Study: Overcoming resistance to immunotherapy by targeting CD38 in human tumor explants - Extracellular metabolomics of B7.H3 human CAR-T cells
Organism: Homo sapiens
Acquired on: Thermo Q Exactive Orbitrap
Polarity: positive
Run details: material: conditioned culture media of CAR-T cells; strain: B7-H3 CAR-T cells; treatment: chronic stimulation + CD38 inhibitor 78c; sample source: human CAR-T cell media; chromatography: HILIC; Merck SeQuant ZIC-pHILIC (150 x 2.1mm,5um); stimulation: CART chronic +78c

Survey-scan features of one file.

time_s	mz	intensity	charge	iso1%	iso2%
542	109.076	1.4e6	-	-	-
542	148.043	1.0e6	-	-	-
542	458.168	9.8e5	-	-	-
542	758.218	9.3e5	-	-	-
542	230.096	7.1e5	-	-	-
542	496.078	6.7e5	-	-	-
542	335.013	5.2e5	-	-	-
542	237.108	5.0e5	-	-	-
542	409.112	4.6e5	-	-	-
542	331.111	4.5e5	-	-	-
542	172.097	4.0e5	-	-	-
542	196.097	3.8e5	-	-	-
542	300.645	3.5e5	-	-	-
542	413.084	3.3e5	-	-	-
542	241.130	2.8e5	-	-	-
542	225.087	2.8e5	-	-	-
542	430.109	2.7e5	-	-	-
542	188.103	2.6e5	-	-	-
542	335.034	2.5e5	-	-	-
542	126.066	2.5e5	-	-	-
542	251.111	2.4e5	-	-	-
542	573.053	2.1e5	-	-	-
543	406.080	2.0e6	-	-	-
543	275.087	1.5e6	-	-	-
543	342.139	1.5e6	-	-	-
543	408.079	1.2e6	-	-	-
543	372.131	9.8e5	-	-	-
543	578.155	8.5e5	-	-	-
543	497.179	5.3e5	-	-	-
543	595.125	2.9e5	-	-	-
543	141.066	2.8e5	-	-	-
543	304.046	2.7e5	-	-	-
543	154.098	2.5e5	-	-	-
543	163.080	2.1e5	-	-	-
543	676.140	2.0e5	-	-	-
545	184.108	8.0e5	-	-	-
545	277.103	6.2e5	-	-	-
545	511.050	4.2e5	-	-	-
545	173.056	4.0e5	-	-	-
545	247.093	2.8e5	-	-	-
545	189.087	2.7e5	-	-	-
545	119.045	2.4e5	-	-	-
545	154.086	2.3e5	-	-	-
545	263.074	2.3e5	-	-	-
545	124.024	2.1e5	-	-	-
546	313.052	1.4e6	-	-	-
546	579.152	1.4e6	1	27	-
546	469.080	1.3e6	1	20	-
546	250.051	8.0e5	-	-	-
546	482.134	7.2e5	-	-	-
546	166.071	6.8e5	-	-	-
546	385.004	5.7e5	-	-	-
546	155.045	3.9e5	-	-	-
546	278.124	3.0e5	-	-	-
546	345.057	2.8e5	-	-	-
546	143.019	2.6e5	-	-	-
546	168.077	2.0e5	-	-	-
547	759.215	2.0e6	1	33	-
547	244.079	2.0e6	-	-	-
547	494.080	1.6e6	-	-	-
547	323.000	1.2e6	-	-	-
547	301.074	1.1e6	-	-	-
547	323.095	9.9e5	-	-	-
547	281.030	9.7e5	-	-	-
547	284.080	9.6e5	-	-	-
547	487.090	8.5e5	-	-	-
547	675.138	8.3e5	-	-	-
547	490.121	7.7e5	-	-	-
547	133.105	7.4e5	-	-	-
547	683.125	7.3e5	-	-	-
547	368.136	7.0e5	-	-	-
547	219.027	6.5e5	-	-	-
547	404.157	5.8e5	-	-	-
547	383.116	5.5e5	-	-	-
547	571.166	5.5e5	-	-	-
547	230.114	5.2e5	-	-	-
547	409.074	5.0e5	-	-	-
547	682.128	4.5e5	-	-	-
547	382.152	4.4e5	-	-	-
547	674.142	4.3e5	-	-	-
547	221.063	4.1e5	-	-	-
547	389.167	4.0e5	-	-	-
547	440.176	3.5e5	-	-	-
547	602.190	3.5e5	-	-	-
547	468.083	3.4e5	-	-	-
547	555.223	3.3e5	-	-	-
547	321.035	3.1e5	-	-	-
547	419.080	2.2e5	-	-	-
547	290.269	2.1e5	-	-	-
548	101.071	1.9e6	-	-	-
548	291.640	1.4e6	-	-	-
548	165.051	9.0e5	-	-	-
548	186.088	6.9e5	-	-	-
548	398.059	4.6e5	-	-	-
548	115.075	4.4e5	-	-	-
548	333.099	4.2e5	-	-	-
548	464.124	4.2e5	-	-	-
548	163.060	4.1e5	-	-	-
548	144.077	4.1e5	-	-	-
548	449.060	4.0e5	-	-	-
548	315.088	3.2e5	-	-	-
548	346.124	3.1e5	-	-	-
548	115.095	3.1e5	-	-	-
548	171.149	3.0e5	-	-	-
548	228.098	2.8e5	-	-	-
548	283.042	2.7e5	-	-	-
548	232.043	2.5e5	-	-	-
548	201.087	2.4e5	-	-	-
548	566.210	2.3e5	-	-	-
548	367.150	2.3e5	-	-	-
549	184.046	4.2e5	-	-	-
549	261.108	3.9e5	-	-	-
549	855.687	3.6e5	-	-	-
549	345.077	3.4e5	-	-	-
549	403.014	3.4e5	-	-	-
549	418.193	3.2e5	-	-	-
549	514.192	3.0e5	-	-	-
551	357.108	2.2e6	-	-	-
551	515.189	1.3e6	-	-	-
551	302.134	1.1e6	-	-	-
551	356.111	6.0e5	-	-	-
551	112.112	3.9e5	-	-	-
551	292.142	3.4e5	-	-	-
551	392.288	3.4e5	-	-	-
551	297.130	2.5e5	-	-	-
553	286.151	5.4e5	-	-	-
553	214.119	5.2e5	-	-	-
553	147.060	5.2e5	-	-	-
553	130.036	4.9e5	-	-	-
553	189.123	4.3e5	-	-	-
553	250.111	3.3e5	-	-	-
553	373.082	2.9e5	-	-	-
553	176.128	2.4e5	-	-	-
554	147.028	2.1e6	-	-	-
554	130.010	1.9e6	-	-	-
554	147.067	1.3e6	-	-	-
554	130.041	1.3e6	-	-	-
554	197.092	1.1e6	-	-	-
554	359.091	6.7e5	-	-	-
554	207.015	3.8e5	-	-	-
554	126.103	3.2e5	-	-	-
554	107.060	2.5e5	-	-	-
555	315.127	1.0e6	-	-	-
555	315.115	9.5e5	-	-	-
555	337.097	4.9e5	-	-	-
555	130.023	3.3e5	-	-	-
555	85.042	2.8e5	-	-	-
555	91.736	2.5e5	-	-	-
556	358.164	1.1e6	-	-	-
556	337.109	7.1e5	-	-	-
556	80.050	7.0e5	-	-	-
556	82.065	5.2e5	-	-	-
556	186.076	4.9e5	-	-	-
556	210.072	4.1e5	-	-	-
556	331.111	3.9e5	-	-	-
556	152.071	3.8e5	-	-	-
557	112.039	6.7e5	-	-	-
557	225.054	5.6e5	-	-	-
557	75.031	2.5e5	-	-	-
558	293.145	1.4e6	-	-	-
558	85.052	6.2e5	-	-	-
558	744.775	6.2e5	-	-	-
558	229.130	3.6e5	-	-	-
558	112.076	3.5e5	-	-	-
559	190.119	1.9e6	1	14	-
559	295.114	1.4e6	-	-	-
561	211.119	1.1e6	-	-	-
561	173.092	7.8e5	-	-	-
561	193.097	2.4e5	-	-	-
562	147.031	1.3e6	-	-	-
562	130.012	1.2e6	-	-	-
562	317.095	5.7e5	-	-	-
562	269.062	5.0e5	-	-	-
562	127.087	4.0e5	-	-	-
562	213.094	2.4e5	-	-	-
563	147.088	7.9e5	-	-	-
563	130.060	7.6e5	-	-	-
563	140.071	5.8e5	-	-	-
563	904.323	4.4e5	-	-	-
563	301.099	3.6e5	-	-	-
563	345.076	2.6e5	-	-	-
564	152.047	6.7e5	-	-	-
564	250.112	4.8e5	-	-	-
564	153.066	4.1e5	-	-	-
564	133.068	3.2e5	-	-	-
564	212.165	2.0e5	-	-	-
565	259.093	6.4e5	-	-	-
565	232.082	3.2e5	-	-	-
565	169.986	2.3e5	-	-	-
566	74.024	7.6e5	-	-	-
566	157.061	7.4e5	-	-	-
566	110.060	7.1e5	-	-	-
566	134.058	6.4e5	-	-	-
566	261.145	5.2e5	-	-	-
566	287.084	3.7e5	-	-	-
566	158.118	2.2e5	-	-	-
568	454.111	1.5e6	1	27	-
568	290.085	5.5e5	-	-	-
568	139.087	5.0e5	-	-	-
568	219.996	3.9e5	-	-	-
